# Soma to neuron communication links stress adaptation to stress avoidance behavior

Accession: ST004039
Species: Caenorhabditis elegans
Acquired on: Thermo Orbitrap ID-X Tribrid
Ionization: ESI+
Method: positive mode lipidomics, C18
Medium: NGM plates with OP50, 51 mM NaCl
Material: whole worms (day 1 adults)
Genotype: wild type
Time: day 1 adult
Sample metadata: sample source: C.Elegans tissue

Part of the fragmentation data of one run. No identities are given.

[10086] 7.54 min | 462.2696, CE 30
+++ [25-100%]:
88.1121 138.9478 218.8035 355.3360

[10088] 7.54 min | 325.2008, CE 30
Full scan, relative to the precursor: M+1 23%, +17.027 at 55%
+++ [25-100%]:
50.9610 54.0266 60.5747 194.8419 197.5280 198.4441

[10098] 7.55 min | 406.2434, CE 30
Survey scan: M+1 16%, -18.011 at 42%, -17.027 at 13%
+++ [25-100%]:
82.9570 134.9470 190.9060 222.2623

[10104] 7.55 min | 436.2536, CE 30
+++ [25-100%]:
75.9500 127.9378 149.0238 150.1259 173.9807 250.9292

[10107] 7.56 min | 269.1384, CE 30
+++ [25-100%]:
55.4841 75.2432 86.5383 201.5747 218.4740

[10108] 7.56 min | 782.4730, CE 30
+++ [25-100%]:
184.0731 185.0766 186.0775
++ [5-25%]:
187.0817
+ [0-5%]:
86.0963 124.9998 164.0090 641.4494

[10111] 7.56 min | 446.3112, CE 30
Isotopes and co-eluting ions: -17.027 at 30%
+++ [25-100%]:
78.9984 88.1120 102.8998 181.1930 260.9176 404.0120

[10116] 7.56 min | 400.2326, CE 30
+++ [25-100%]:
60.9616 79.9779 87.9968 312.2516

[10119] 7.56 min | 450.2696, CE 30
+++ [25-100%]:
65.7645 69.6110 88.1120 97.1615 109.4453 112.0778 231.5662 250.1798 303.5312

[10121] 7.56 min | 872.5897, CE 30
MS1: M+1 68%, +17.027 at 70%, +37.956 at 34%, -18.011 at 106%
+++ [25-100%]:
97.4749 137.3952 146.5693 184.0739 645.4883

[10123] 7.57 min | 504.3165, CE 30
+++ [25-100%]:
53.9377 60.6865 69.8636 75.1729 75.2897 101.9603 108.2933 112.1898

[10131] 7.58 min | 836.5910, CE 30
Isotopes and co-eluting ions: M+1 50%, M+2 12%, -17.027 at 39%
+++ [25-100%]:
184.0732

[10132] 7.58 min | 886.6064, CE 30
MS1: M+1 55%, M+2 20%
+++ [25-100%]:
184.0732
+ [0-5%]:
828.5524

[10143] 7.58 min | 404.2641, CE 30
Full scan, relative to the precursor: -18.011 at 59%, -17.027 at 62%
+++ [25-100%]:
55.1405 62.7466 78.3719 143.7977 184.7911 204.6667 369.3722

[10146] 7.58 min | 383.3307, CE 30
+++ [25-100%]:
383.3293
++ [5-25%]:
65.7632 72.4379 77.3876 80.7309 318.2852

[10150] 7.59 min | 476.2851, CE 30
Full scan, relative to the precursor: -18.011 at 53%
+++ [25-100%]:
82.3465 83.4195 98.0441 247.2854 394.9067

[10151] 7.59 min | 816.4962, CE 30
+++ [25-100%]:
184.0733
+ [0-5%]:
86.0962

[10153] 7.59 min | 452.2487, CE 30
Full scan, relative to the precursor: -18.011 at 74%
+++ [25-100%]:
65.1808 166.4268 388.7815 405.7078 408.2161

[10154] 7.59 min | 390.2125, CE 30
+++ [25-100%]:
149.0228
++ [5-25%]:
63.0676 71.0851 74.8739 167.0343 331.2827 339.9966

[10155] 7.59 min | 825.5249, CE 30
+++ [25-100%]:
146.9822 184.0732 643.4690
++ [5-25%]:
141.1041 407.9209 545.4641 617.4612 621.4841 667.4720 765.8032 767.4573

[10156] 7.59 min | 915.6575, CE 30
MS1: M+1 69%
+++ [25-100%]:
121.1333 184.0732 262.9220 346.6709 426.7617 614.1092

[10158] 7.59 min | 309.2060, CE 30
+++ [25-100%]:
59.4728 178.8359 267.9472

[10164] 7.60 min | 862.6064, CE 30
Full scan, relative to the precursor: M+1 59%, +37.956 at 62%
+++ [25-100%]:
184.0733
++ [5-25%]:
95.7397 147.3027 571.5533

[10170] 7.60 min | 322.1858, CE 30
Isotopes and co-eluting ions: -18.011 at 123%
+++ [25-100%]:
52.6496 68.3135 92.0013 141.5094 143.2016 204.0736 308.4722

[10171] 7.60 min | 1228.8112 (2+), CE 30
+++ [25-100%]:
184.0732
++ [5-25%]:
179.3056 240.6312 524.3086 526.3323 617.4498 620.2014 667.4670 668.4709 791.4431 800.5179 828.5456 850.5380 1120.1893

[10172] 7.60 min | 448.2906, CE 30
+++ [25-100%]:
59.7839 76.7202 93.2483 245.2286 278.0323

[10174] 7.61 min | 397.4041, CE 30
+++ [25-100%]:
67.3550 109.1001 133.0763 174.9758

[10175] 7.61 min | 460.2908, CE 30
+++ [25-100%]:
87.0789 117.0784 159.0646 451.2314

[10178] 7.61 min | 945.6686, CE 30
+++ [25-100%]:
184.0731
++ [5-25%]:
300.0138 301.0137 524.3175 525.3154 526.3309 799.6514 828.5491
+ [0-5%]:
102.1090 219.9057

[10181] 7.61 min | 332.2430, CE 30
+++ [25-100%]:
52.8173 102.3063 128.9977 143.6590 174.2745

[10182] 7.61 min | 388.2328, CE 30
+++ [25-100%]:
88.1119 150.6997 177.6051 218.4658 250.5326

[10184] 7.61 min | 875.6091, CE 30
+++ [25-100%]:
184.0727
++ [5-25%]:
381.5520 474.0186

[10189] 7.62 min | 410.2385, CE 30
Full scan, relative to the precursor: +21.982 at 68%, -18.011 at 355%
+++ [25-100%]:
61.2305 86.5287 155.3277 222.6790 250.3720 267.2906 276.0058 288.7861

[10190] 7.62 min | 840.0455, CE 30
+++ [25-100%]:
184.0732
++ [5-25%]:
146.9817 185.0772 656.4723 667.4691 668.4778
+ [0-5%]:
125.0000 524.3181 657.4747 791.4457

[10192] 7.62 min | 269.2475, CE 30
+++ [25-100%]:
109.1015 124.9296 165.0926 216.1813

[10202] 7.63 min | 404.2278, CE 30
+++ [25-100%]:
56.9503 57.5315 80.4410 99.1968 104.8352 127.5137

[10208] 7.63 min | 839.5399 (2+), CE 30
+++ [25-100%]:
184.0731
++ [5-25%]:
657.4799 667.4691 668.4740
+ [0-5%]:
185.0762 524.3097 526.3298 527.3341 781.4713 829.5596 851.5489

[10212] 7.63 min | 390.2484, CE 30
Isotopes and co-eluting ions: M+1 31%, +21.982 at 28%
+++ [25-100%]:
149.0232
++ [5-25%]:
50.3187 87.8054 111.6896 114.6932 119.9893

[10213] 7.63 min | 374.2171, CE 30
+++ [25-100%]:
51.0517 69.4136 101.9865 195.4807 288.6622

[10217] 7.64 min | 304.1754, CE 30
+++ [25-100%]:
54.6410 73.1242 74.6675 187.8537 200.9154 211.1191 233.5796
